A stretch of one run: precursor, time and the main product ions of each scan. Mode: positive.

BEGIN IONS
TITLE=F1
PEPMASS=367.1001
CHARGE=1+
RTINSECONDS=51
90.977 161
110.071 56
118.089 52
160.147 51
168.066 54
170.007 58
170.896 53
217.829 53
227.246 57
367.100 999
END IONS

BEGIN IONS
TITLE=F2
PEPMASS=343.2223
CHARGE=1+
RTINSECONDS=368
70.938 40
73.906 39
80.948 58
89.060 90
90.977 102
122.126 40
133.086 40
183.864 41
333.405 44
343.222 999
END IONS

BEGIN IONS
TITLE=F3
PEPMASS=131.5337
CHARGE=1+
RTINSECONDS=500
78.999 40
87.004 25
88.004 999
89.002 442
97.010 305
98.007 127
100.014 45
115.964 300
116.972 38
117.960 128
END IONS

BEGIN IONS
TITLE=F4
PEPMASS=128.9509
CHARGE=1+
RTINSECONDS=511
77.999 146
84.044 27
86.006 61
87.004 999
88.953 59
96.009 80
97.008 29
111.968 37
112.967 19
113.964 531
END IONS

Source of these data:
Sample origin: Homo sapiens
Mass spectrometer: Q Exactive
Study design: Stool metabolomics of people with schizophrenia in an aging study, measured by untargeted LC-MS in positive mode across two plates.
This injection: material: stool; clinical group: schizophrenia; method: positive mode, Q Exactive
Title: Schizophrenia and aging study
Keywords: Metabolomics, Stool, LC/MS
MassIVE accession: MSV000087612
